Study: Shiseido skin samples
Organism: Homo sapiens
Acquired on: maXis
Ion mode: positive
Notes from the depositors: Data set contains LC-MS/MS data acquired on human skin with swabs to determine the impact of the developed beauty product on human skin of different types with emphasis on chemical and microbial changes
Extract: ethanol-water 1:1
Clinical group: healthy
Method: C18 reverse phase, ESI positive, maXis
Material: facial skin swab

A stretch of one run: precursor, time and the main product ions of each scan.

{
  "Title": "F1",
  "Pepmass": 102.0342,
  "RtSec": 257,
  "peak_mz": [79.0190, 84.9612, 88.0252, 97.0305, 100.0314],
  "h": [29, 100, 47, 13, 12]
}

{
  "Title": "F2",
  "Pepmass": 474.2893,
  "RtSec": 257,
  "peak_mz": [117.0901, 133.0855, 147.1182, 173.0961, 193.0634, 239.1349, 253.9202, 296.2561, 322.8867, 323.1075, 340.8283, 359.1803, 372.8763, 398.8824, 404.3376, 427.7980, 471.1829, 472.7588],
  "h": [43, 30, 44, 100, 30, 34, 36, 30, 32, 32, 34, 37, 51, 31, 37, 33, 30, 36]
}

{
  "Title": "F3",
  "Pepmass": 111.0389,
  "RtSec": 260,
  "peak_mz": [79.0170, 88.0246, 91.8747, 96.0077, 97.0291, 99.0123, 108.8951],
  "h": [100, 93, 18, 38, 45, 34, 11]
}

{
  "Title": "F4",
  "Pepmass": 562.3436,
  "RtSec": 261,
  "peak_mz": [103.0760, 107.0727, 117.0907, 133.0866, 147.1027, 148.1042, 158.0900, 161.1156, 177.1124, 265.1592, 332.8804, 388.8934, 395.4811, 442.8423, 451.2579, 551.9464, 560.3115, 560.7051],
  "h": [100, 17, 44, 35, 45, 25, 19, 36, 20, 22, 27, 21, 21, 21, 18, 20, 26, 19]
}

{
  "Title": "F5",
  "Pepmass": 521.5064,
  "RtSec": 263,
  "peak_mz": [133.0851, 147.1004, 246.9198, 251.0823, 272.2915, 397.0796, 431.9459, 435.8459, 450.2214, 451.4960, 454.9261, 456.7644, 498.4918, 507.4973, 508.0007, 510.9981, 513.8723, 519.3342],
  "h": [26, 17, 10, 14, 10, 9, 10, 9, 10, 12, 13, 11, 30, 100, 12, 10, 10, 17]
}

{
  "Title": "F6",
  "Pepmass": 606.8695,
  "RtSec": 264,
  "peak_mz": [90.0643, 103.0787, 117.0887, 147.1016, 147.1224, 173.1050, 177.1125, 179.1212, 184.1469, 199.0921, 205.1407, 373.9384, 453.3348, 471.3465, 472.3518, 490.6921, 572.6407, 590.1025],
  "h": [47, 67, 47, 47, 69, 57, 93, 49, 48, 51, 47, 46, 100, 47, 65, 48, 52, 91]
}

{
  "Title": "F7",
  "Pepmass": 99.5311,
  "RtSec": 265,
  "peak_mz": [79.0193, 88.0235, 95.1051, 97.0288],
  "h": [17, 100, 7, 51]
}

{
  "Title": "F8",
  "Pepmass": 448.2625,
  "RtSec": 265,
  "peak_mz": [103.0756, 117.0933, 147.1015, 177.1189, 191.1265, 195.1114, 209.1260, 217.1591, 337.6741, 358.8658, 376.8624, 428.8387, 431.1857, 440.1861, 445.2506, 445.7505, 445.7791, 448.2661],
  "h": [36, 11, 14, 12, 10, 20, 13, 12, 12, 11, 13, 14, 14, 79, 18, 18, 11, 100]
}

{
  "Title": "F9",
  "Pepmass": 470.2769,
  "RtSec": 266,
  "peak_mz": [103.0755, 117.0887, 133.0821, 147.0993, 166.1104, 167.0976, 177.1124, 177.1595, 199.1079, 202.1146, 205.1486, 209.1321, 293.0788, 419.8418, 467.2734, 467.7738, 468.2965, 470.2759],
  "h": [16, 6, 8, 12, 5, 4, 11, 5, 4, 5, 5, 6, 4, 4, 12, 7, 5, 100]
}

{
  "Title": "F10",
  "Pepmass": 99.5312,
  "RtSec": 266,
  "peak_mz": [79.0176, 87.0034, 88.0234, 97.0277],
  "h": [72, 18, 100, 99]
}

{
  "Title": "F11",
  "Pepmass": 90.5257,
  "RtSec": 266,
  "peak_mz": [79.0169, 88.0234, 88.5429],
  "h": [54, 100, 5]
}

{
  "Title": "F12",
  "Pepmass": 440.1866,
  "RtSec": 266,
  "peak_mz": [95.0876, 103.0774, 147.1194, 168.9800, 177.1099, 214.9865, 257.0822, 349.0142, 394.8065, 399.6877, 406.8686, 409.0289, 418.2203, 427.0477, 431.1808, 431.6916, 431.8221, 440.1862],
  "h": [15, 26, 12, 12, 15, 25, 12, 13, 17, 13, 19, 17, 15, 22, 48, 28, 14, 100]
}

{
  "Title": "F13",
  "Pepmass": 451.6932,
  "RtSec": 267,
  "peak_mz": [117.0917, 119.0808, 131.0733, 229.8889, 263.1857, 329.0151, 339.9594, 349.1592, 351.0285, 373.0143, 375.3629, 379.1824, 409.0342, 414.8613, 416.8732, 440.1866, 440.6835, 449.2617],
  "h": [29, 46, 32, 32, 34, 33, 34, 29, 35, 32, 47, 39, 30, 64, 40, 100, 50, 51]
}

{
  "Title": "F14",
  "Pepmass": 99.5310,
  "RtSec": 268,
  "peak_mz": [79.0185, 82.0214, 88.0239, 95.9010, 97.0277],
  "h": [7, 8, 100, 11, 43]
}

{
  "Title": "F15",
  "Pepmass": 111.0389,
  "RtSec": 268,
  "peak_mz": [79.0153, 88.0080, 88.0242, 96.0091, 97.0294],
  "h": [40, 55, 48, 100, 48]
}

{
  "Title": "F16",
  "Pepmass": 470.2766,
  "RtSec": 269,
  "peak_mz": [89.0610, 99.0831, 117.1165, 133.0872, 175.1331, 279.1104, 286.8871, 324.3860, 333.8821, 343.7875, 352.2999, 371.8753, 394.9323, 414.8703, 420.1345, 459.3242, 467.2799, 470.2775],
  "h": [15, 17, 13, 15, 15, 14, 13, 18, 19, 12, 13, 13, 13, 23, 14, 15, 13, 100]
}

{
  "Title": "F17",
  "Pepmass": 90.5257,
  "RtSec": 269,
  "peak_mz": [79.0179, 88.0249, 88.5257, 89.0219],
  "h": [90, 65, 100, 50]
}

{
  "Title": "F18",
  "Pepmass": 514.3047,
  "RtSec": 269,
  "peak_mz": [103.0762, 104.0792, 117.0905, 133.0866, 147.1007, 160.0917, 161.1181, 177.1075, 191.1244, 235.1610, 246.1493, 370.8812, 480.4788, 511.2968, 511.8022, 512.2901, 512.3318, 514.3014],
  "h": [21, 4, 6, 7, 12, 4, 6, 4, 6, 5, 4, 5, 4, 9, 6, 6, 6, 100]
}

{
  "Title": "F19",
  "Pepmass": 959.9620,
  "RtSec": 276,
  "peak_mz": [202.0570, 211.0922, 222.0936, 399.1583, 689.3827, 700.3559, 740.9657, 742.7407, 756.3550, 784.3110, 836.7377, 854.8699, 862.9879, 881.6490, 886.5505, 923.5641, 940.9847, 959.9688],
  "h": [3, 3, 3, 3, 3, 5, 3, 5, 4, 4, 3, 3, 3, 3, 3, 3, 3, 100]
}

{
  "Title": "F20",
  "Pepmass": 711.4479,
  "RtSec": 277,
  "peak_mz": [102.0714, 103.0767, 211.0899, 367.2382, 374.8419, 497.2921, 517.4468, 568.8260, 614.0657, 687.0425, 688.7629, 690.5424, 695.3736, 701.7228, 709.4180, 709.7723, 709.9261, 711.4498],
  "h": [4, 4, 3, 4, 3, 3, 4, 4, 4, 5, 4, 4, 3, 4, 5, 4, 7, 100]
}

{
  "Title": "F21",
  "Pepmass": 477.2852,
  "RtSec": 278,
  "peak_mz": [103.0750, 111.0704, 117.0929, 161.1188, 165.1120, 177.1136, 195.1119, 262.1320, 307.2648, 359.2059, 397.0304, 436.2644, 446.8701, 450.4872, 474.2780, 474.7758, 475.2831, 477.2852],
  "h": [12, 3, 3, 7, 3, 4, 2, 2, 3, 3, 2, 2, 2, 2, 7, 9, 10, 100]
}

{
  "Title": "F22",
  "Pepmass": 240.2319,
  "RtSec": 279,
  "peak_mz": [91.0564, 119.0859, 143.0820, 162.9884, 165.2083, 174.9839, 179.1094, 183.1714, 197.9178, 211.7693, 212.9579, 221.1519, 230.9305, 233.9441, 240.2336],
  "h": [6, 6, 6, 2, 4, 9, 8, 7, 6, 1, 6, 6, 25, 12, 100]
}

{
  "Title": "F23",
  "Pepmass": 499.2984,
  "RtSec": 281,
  "peak_mz": [117.0919, 133.0898, 177.1155, 199.0935, 202.1191, 224.0955, 248.1301, 312.1792, 365.0017, 375.2848, 400.8059, 442.8399, 443.8780, 482.2294, 496.2878, 497.0224, 497.3151, 499.2989],
  "h": [28, 13, 6, 5, 6, 6, 6, 7, 5, 6, 7, 5, 5, 5, 9, 6, 6, 100]
}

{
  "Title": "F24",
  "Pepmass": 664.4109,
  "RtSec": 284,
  "peak_mz": [103.0735, 117.0910, 131.1078, 133.0889, 147.1022, 151.0822, 161.1230, 167.0952, 180.1099, 191.1256, 205.1463, 239.1647, 474.2967, 490.8131, 626.7358, 661.3669, 662.3655, 662.8676],
  "h": [100, 38, 25, 55, 78, 22, 43, 22, 29, 26, 23, 23, 23, 25, 21, 23, 63, 82]
}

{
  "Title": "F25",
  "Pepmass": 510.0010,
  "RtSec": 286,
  "peak_mz": [103.0725, 117.0917, 129.0950, 133.0906, 147.1030, 173.1021, 177.1139, 235.1266, 321.9258, 334.0579, 391.7708, 451.5005, 480.4781, 498.4913, 499.4826, 507.4983, 507.8221, 508.0103],
  "h": [19, 29, 14, 11, 14, 12, 20, 11, 13, 13, 12, 13, 16, 46, 11, 100, 13, 14]
}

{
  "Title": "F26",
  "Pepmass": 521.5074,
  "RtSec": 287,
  "peak_mz": [89.0589, 103.0746, 133.0845, 147.0986, 165.0979, 177.1122, 215.1211, 238.9602, 272.8919, 310.9138, 344.9830, 349.9029, 498.4986, 503.7845, 506.8170, 507.4982, 507.9933, 509.3021],
  "h": [17, 15, 14, 11, 9, 28, 9, 9, 12, 9, 9, 10, 28, 11, 12, 100, 37, 12]
}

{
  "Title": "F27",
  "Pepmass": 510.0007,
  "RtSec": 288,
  "peak_mz": [103.0737, 117.0870, 317.2576, 318.9182, 321.9216, 330.9634, 336.9228, 339.9737, 360.8905, 418.1414, 424.4780, 435.7720, 480.4706, 488.8116, 498.4911, 507.4956, 507.5827, 507.9915],
  "h": [7, 11, 7, 7, 13, 8, 8, 7, 8, 10, 7, 9, 9, 7, 33, 100, 7, 11]
}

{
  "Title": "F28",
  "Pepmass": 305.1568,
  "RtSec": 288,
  "peak_mz": [190.0942, 200.0894, 214.9185, 217.1173, 243.8633, 266.9438, 268.2354, 276.9189, 286.0605, 291.9302, 305.1555],
  "h": [8, 9, 3, 7, 14, 5, 6, 4, 5, 1, 100]
}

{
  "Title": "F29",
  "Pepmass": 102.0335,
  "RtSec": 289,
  "peak_mz": [79.0173, 84.9595, 88.0264, 91.0684, 97.0292],
  "h": [62, 100, 24, 20, 50]
}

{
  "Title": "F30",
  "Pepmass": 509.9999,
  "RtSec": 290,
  "peak_mz": [147.1001, 229.9280, 247.9298, 321.9272, 346.3286, 348.8842, 369.8792, 391.8725, 395.4826, 433.9323, 498.4922, 498.9944, 506.8160, 507.3088, 507.4990, 507.8133, 507.9968, 508.3128],
  "h": [23, 17, 22, 13, 13, 16, 12, 13, 13, 12, 26, 16, 69, 87, 100, 42, 43, 16]
}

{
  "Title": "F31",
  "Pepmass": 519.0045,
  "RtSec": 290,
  "peak_mz": [103.0757, 117.0941, 147.1014, 177.1085, 190.0459, 209.1240, 309.2722, 442.1740, 445.8170, 474.4362, 480.4747, 498.4868, 498.9870, 499.4890, 507.5038, 508.0013, 516.9590, 517.2863],
  "h": [51, 25, 42, 14, 14, 17, 16, 13, 19, 18, 15, 33, 14, 18, 100, 26, 14, 14]
}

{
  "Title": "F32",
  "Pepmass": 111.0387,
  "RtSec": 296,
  "peak_mz": [79.0195, 85.0997, 88.0218, 91.8699],
  "h": [100, 16, 73, 25]
}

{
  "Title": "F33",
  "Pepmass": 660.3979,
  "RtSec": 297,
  "peak_mz": [117.1053, 205.1395, 309.1957, 348.8519, 359.8656, 389.8481, 403.3229, 452.2726, 506.8557, 556.2805, 563.2825, 564.1021, 639.0005, 644.7654, 656.8708, 657.9069, 657.9432, 660.3934],
  "h": [9, 7, 7, 7, 10, 8, 13, 8, 7, 7, 14, 7, 7, 7, 7, 7, 14, 100]
}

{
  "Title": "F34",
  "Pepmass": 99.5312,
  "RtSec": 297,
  "peak_mz": [78.9984, 79.0164, 88.0228, 88.0458, 91.0251, 97.0309],
  "h": [15, 54, 76, 4, 22, 100]
}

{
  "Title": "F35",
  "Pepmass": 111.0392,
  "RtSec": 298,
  "peak_mz": [88.0228, 97.0295, 100.0023, 111.0422],
  "h": [100, 80, 6, 25]
}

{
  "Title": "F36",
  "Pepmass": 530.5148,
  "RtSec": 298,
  "peak_mz": [114.0551, 147.0975, 209.1366, 299.9200, 370.6963, 400.8667, 437.2344, 457.6936, 495.1143, 498.3771, 498.4858, 498.9945, 507.4936, 510.4804, 516.2791, 519.4769, 527.2814, 528.3409],
  "h": [19, 17, 20, 23, 24, 22, 19, 21, 30, 18, 27, 40, 100, 19, 20, 18, 23, 43]
}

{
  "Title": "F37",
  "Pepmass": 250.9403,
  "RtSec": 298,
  "peak_mz": [138.0526, 170.9285, 174.9355, 186.9252, 187.9012, 188.9708, 194.9418, 198.9304, 203.1952, 203.9160, 204.9307, 216.9413, 222.9431, 233.9634, 234.9496, 248.9338, 250.9385],
  "h": [10, 14, 19, 12, 13, 10, 16, 35, 8, 12, 11, 19, 10, 8, 100, 3, 65]
}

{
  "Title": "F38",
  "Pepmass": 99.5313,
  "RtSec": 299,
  "peak_mz": [79.0174, 81.0126, 82.0117, 88.0233, 89.9830, 97.0280],
  "h": [51, 18, 8, 77, 2, 100]
}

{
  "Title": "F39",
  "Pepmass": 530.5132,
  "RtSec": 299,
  "peak_mz": [101.0567, 176.9725, 242.1021, 280.9289, 360.3670, 395.4781, 443.8078, 487.3225, 498.4934, 498.9855, 504.7948, 507.4995, 508.0035, 510.8167, 516.5054, 519.0201, 519.3234, 527.9412],
  "h": [19, 20, 19, 18, 25, 19, 19, 21, 41, 31, 20, 100, 67, 24, 19, 22, 20, 18]
}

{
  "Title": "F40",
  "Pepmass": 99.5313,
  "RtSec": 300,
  "peak_mz": [79.0175, 88.0236, 88.0738, 92.0552, 97.0098, 97.0307],
  "h": [17, 100, 3, 4, 15, 95]
}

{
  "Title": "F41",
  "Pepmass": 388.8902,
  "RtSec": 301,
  "peak_mz": [236.8607, 269.9213, 284.8501, 299.8516, 300.8178, 308.9070, 314.8423, 334.8683, 338.9081, 354.8937, 359.2460, 368.8825, 369.8916, 370.8803, 372.8792, 374.8630, 386.4670, 388.8915],
  "h": [29, 25, 26, 29, 28, 27, 29, 31, 29, 31, 26, 43, 30, 66, 37, 34, 30, 100]
}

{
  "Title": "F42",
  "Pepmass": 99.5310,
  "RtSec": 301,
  "peak_mz": [79.0180, 88.0241, 97.0285],
  "h": [94, 100, 70]
}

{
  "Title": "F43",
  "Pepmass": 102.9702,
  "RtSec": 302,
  "peak_mz": [79.0194, 81.0156, 84.9589, 85.9610, 88.0227, 97.0280, 97.9686, 102.9696],
  "h": [56, 37, 41, 24, 27, 100, 4, 32]
}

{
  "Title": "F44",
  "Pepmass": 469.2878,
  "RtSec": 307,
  "peak_mz": [103.0761, 117.0920, 147.1032, 150.0917, 158.0929, 164.0686, 177.1114, 199.0918, 213.9366, 394.8170, 396.7922, 401.8016, 414.8668, 436.9919, 466.2714, 466.7928, 467.2858, 469.2899],
  "h": [6, 9, 5, 4, 4, 4, 5, 4, 3, 3, 4, 3, 4, 3, 5, 4, 5, 100]
}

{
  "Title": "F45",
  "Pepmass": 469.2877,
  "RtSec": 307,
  "peak_mz": [103.0744, 117.0915, 148.1015, 180.1031, 190.1012, 300.1852, 374.8244, 401.2564, 428.8194, 432.8914, 433.1570, 450.8559, 455.7631, 466.2780, 466.7932, 467.2821, 467.3304, 469.2854],
  "h": [7, 12, 5, 11, 4, 4, 5, 7, 5, 5, 6, 5, 5, 7, 10, 12, 7, 100]
}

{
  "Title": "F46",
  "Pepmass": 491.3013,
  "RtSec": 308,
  "peak_mz": [103.0766, 131.1070, 133.0842, 191.1299, 209.1286, 210.1106, 219.1614, 233.0654, 261.1017, 430.8651, 450.3188, 450.8174, 478.7098, 488.2864, 488.7894, 489.2495, 489.3008, 491.3001],
  "h": [13, 8, 6, 6, 6, 4, 4, 6, 7, 4, 5, 6, 5, 5, 9, 5, 6, 100]
}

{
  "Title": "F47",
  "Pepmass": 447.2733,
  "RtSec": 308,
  "peak_mz": [89.0632, 90.0648, 103.0728, 187.1161, 233.0704, 249.1698, 266.8395, 272.9219, 285.8217, 314.8601, 317.1913, 347.1414, 381.2319, 399.8538, 404.3221, 444.7662, 445.2336, 447.2744],
  "h": [7, 5, 13, 6, 5, 5, 5, 5, 5, 5, 6, 6, 6, 6, 6, 24, 5, 100]
}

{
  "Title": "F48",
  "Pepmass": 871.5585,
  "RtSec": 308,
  "peak_mz": [148.0279, 153.0939, 234.9502, 337.1684, 507.8026, 516.7925, 643.6649, 647.3590, 697.2206, 705.0209, 724.7075, 743.2130, 780.0794, 787.1138, 844.1603, 845.1747, 845.6585, 871.5627],
  "h": [2, 2, 3, 3, 3, 2, 2, 3, 2, 3, 3, 2, 3, 2, 2, 3, 3, 100]
}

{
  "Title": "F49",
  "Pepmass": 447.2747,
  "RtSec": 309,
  "peak_mz": [101.0709, 103.0725, 147.1064, 181.0841, 184.9530, 188.1014, 208.9898, 213.1480, 251.0719, 271.9178, 366.3257, 394.8113, 428.8875, 435.8539, 438.3434, 444.9903, 445.2634, 447.2776],
  "h": [8, 9, 13, 9, 10, 11, 10, 9, 8, 8, 9, 8, 9, 10, 9, 9, 9, 100]
}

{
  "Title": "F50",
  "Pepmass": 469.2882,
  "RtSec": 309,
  "peak_mz": [103.0760, 104.0806, 167.1022, 181.0486, 241.1232, 316.8571, 325.0966, 336.0005, 348.2434, 349.8942, 376.8564, 408.3625, 430.1811, 444.3136, 452.1453, 453.3421, 466.8781, 469.2881],
  "h": [19, 20, 14, 14, 14, 21, 18, 11, 12, 12, 13, 13, 12, 12, 16, 11, 11, 100]
}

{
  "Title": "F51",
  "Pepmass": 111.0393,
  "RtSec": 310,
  "peak_mz": [79.0149, 92.9864, 100.0355, 100.0556],
  "h": [100, 68, 92, 18]
}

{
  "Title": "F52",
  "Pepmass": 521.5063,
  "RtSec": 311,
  "peak_mz": [103.0759, 104.0788, 147.1020, 161.1138, 191.1285, 239.1510, 311.2073, 342.8161, 397.8425, 433.9431, 480.1258, 480.9722, 489.0495, 498.4887, 504.2018, 507.4982, 509.4981, 516.5055],
  "h": [43, 14, 13, 12, 18, 17, 15, 12, 13, 15, 14, 13, 13, 20, 11, 100, 13, 13]
}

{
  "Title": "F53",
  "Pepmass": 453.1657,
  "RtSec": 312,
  "peak_mz": [89.0560, 127.0775, 147.1057, 209.1193, 226.1151, 277.1020, 277.1751, 307.1789, 311.2094, 320.1820, 327.8794, 371.6991, 406.8326, 407.1942, 409.1696, 418.2335, 424.8286, 453.1686],
  "h": [3, 3, 4, 3, 4, 3, 4, 4, 4, 5, 3, 3, 3, 3, 3, 3, 4, 100]
}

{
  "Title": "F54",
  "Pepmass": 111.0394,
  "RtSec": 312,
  "peak_mz": [87.0038, 88.0228, 96.0084, 100.0310],
  "h": [66, 83, 96, 100]
}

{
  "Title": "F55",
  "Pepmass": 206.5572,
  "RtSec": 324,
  "peak_mz": [105.0340, 113.9891, 137.0103, 160.9911, 183.1709, 188.9733, 193.9803, 197.0084, 198.2250, 202.0158],
  "h": [100, 19, 11, 19, 6, 22, 13, 24, 16, 7]
}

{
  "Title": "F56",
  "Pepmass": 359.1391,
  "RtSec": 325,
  "peak_mz": [154.9350, 172.9451, 190.9538, 208.9682, 213.1913, 263.9174, 270.1694, 271.9245, 280.9267, 306.9013, 318.8738, 323.1225, 329.8968, 330.8809, 341.1298, 344.0346, 357.3852, 359.1400],
  "h": [22, 15, 29, 8, 7, 6, 5, 10, 6, 6, 7, 12, 7, 8, 76, 6, 10, 100]
}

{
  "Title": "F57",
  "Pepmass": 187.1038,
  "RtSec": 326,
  "peak_mz": [83.0841, 95.0911, 150.0081, 168.0196, 168.1003, 170.9639, 173.0229, 175.1487],
  "h": [13, 19, 34, 100, 3, 26, 20, 5]
}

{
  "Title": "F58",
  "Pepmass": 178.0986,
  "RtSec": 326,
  "peak_mz": [109.1004, 113.9873, 134.9422, 158.9747, 159.9699, 173.0251, 174.9818],
  "h": [26, 100, 29, 22, 17, 22, 22]
}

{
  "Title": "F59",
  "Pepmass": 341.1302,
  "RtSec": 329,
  "peak_mz": [135.1191, 154.9328, 172.9413, 190.9564, 223.9365, 235.8618, 257.0692, 258.0695, 268.2580, 280.0442, 289.0186, 297.2851, 299.8965, 300.9211, 308.9135, 312.8723, 322.8873, 341.1308],
  "h": [16, 29, 24, 24, 21, 22, 21, 19, 19, 17, 18, 16, 21, 28, 23, 25, 16, 100]
}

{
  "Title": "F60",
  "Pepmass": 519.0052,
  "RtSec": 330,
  "peak_mz": [117.0550, 243.9575, 337.1900, 385.2368, 395.4761, 415.1524, 417.5013, 432.4950, 432.8589, 455.0187, 468.7486, 498.4990, 507.4946, 508.5196, 516.4818, 517.3085, 517.3810, 519.0049],
  "h": [18, 18, 21, 16, 22, 23, 17, 16, 17, 17, 26, 46, 100, 19, 19, 19, 28, 42]
}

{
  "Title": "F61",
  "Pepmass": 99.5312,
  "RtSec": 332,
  "peak_mz": [79.0185, 80.9939, 88.0227, 97.0316],
  "h": [18, 14, 100, 21]
}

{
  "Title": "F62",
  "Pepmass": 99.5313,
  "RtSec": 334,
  "peak_mz": [79.0178, 88.0231, 90.9550, 97.0281],
  "h": [41, 100, 3, 58]
}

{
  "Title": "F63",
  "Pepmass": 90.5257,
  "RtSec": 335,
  "peak_mz": [88.0238, 88.5295],
  "h": [99, 100]
}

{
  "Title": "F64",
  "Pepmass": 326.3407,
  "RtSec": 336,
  "peak_mz": [190.0706, 209.2157, 220.8070, 247.1404, 250.9348, 261.1004, 281.0891, 283.2561, 284.9488, 290.8957, 291.2119, 292.9613, 293.9357, 298.1045, 305.2910, 308.8978, 326.3417],
  "h": [4, 2, 1, 1, 4, 3, 5, 4, 3, 11, 1, 4, 4, 3, 4, 2, 100]
}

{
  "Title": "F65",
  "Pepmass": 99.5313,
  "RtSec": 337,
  "peak_mz": [79.0180, 82.0132, 87.0044, 87.9651, 87.9906, 88.0238, 91.0243, 97.0278],
  "h": [28, 9, 12, 4, 6, 100, 10, 43]
}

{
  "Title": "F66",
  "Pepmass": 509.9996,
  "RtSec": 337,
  "peak_mz": [95.0115, 133.0838, 177.1127, 189.0470, 292.9747, 312.9087, 316.1836, 377.8957, 465.4081, 487.2860, 489.4847, 498.4908, 498.5268, 507.3145, 507.4575, 507.4985, 507.9955, 508.3134],
  "h": [11, 11, 12, 15, 11, 11, 12, 10, 12, 11, 14, 27, 14, 12, 11, 100, 13, 11]
}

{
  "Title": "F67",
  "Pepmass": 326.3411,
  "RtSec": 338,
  "peak_mz": [178.9360, 187.0025, 257.8431, 267.9080, 285.1440, 285.2801, 291.1617, 294.3188, 308.9095, 309.9081, 317.2020, 326.3427],
  "h": [5, 4, 5, 2, 4, 5, 3, 5, 14, 5, 3, 100]
}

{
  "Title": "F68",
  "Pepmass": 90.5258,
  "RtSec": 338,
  "peak_mz": [79.0194, 82.5344, 88.0229],
  "h": [57, 7, 100]
}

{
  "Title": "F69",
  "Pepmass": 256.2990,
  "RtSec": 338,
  "peak_mz": [84.9585, 170.1922, 196.9522, 216.1245, 233.9331, 236.9560, 239.1466, 256.2994],
  "h": [1, 1, 1, 1, 1, 1, 2, 100]
}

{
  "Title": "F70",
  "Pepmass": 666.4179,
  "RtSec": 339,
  "peak_mz": [97.0646, 101.0647, 103.0786, 175.1290, 223.1438, 226.1534, 289.1854, 305.1614, 437.8535, 477.8779, 489.8079, 498.2896, 563.3394, 577.8610, 663.4097, 663.9277, 664.4288, 666.4143],
  "h": [2, 2, 4, 2, 2, 2, 2, 2, 2, 2, 2, 2, 2, 2, 5, 5, 4, 100]
}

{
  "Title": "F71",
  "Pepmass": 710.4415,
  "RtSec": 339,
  "peak_mz": [133.0868, 191.1372, 319.1482, 386.7996, 439.3309, 452.7913, 523.4475, 547.3269, 599.7490, 647.1981, 658.7062, 664.1788, 673.4580, 696.7332, 707.4356, 707.9573, 708.4647, 710.4420],
  "h": [5, 5, 3, 4, 5, 4, 4, 3, 5, 4, 4, 4, 4, 4, 5, 15, 15, 100]
}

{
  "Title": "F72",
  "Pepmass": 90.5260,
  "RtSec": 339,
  "peak_mz": [79.0182, 88.0229, 88.0910, 90.5260],
  "h": [34, 100, 3, 27]
}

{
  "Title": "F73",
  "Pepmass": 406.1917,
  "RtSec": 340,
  "peak_mz": [212.9209, 213.0424, 223.9277, 232.0991, 235.9012, 269.9301, 280.2513, 296.8229, 314.8495, 357.8807, 359.2523, 368.8734, 388.1794, 388.8877, 390.3404, 404.2494, 404.2927, 406.1947],
  "h": [10, 10, 29, 20, 12, 11, 11, 14, 11, 13, 12, 17, 23, 12, 15, 11, 21, 100]
}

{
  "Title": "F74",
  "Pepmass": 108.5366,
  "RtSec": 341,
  "peak_mz": [81.9359, 88.0224, 88.9532, 89.9599, 92.0651, 95.8876],
  "h": [10, 94, 100, 25, 85, 27]
}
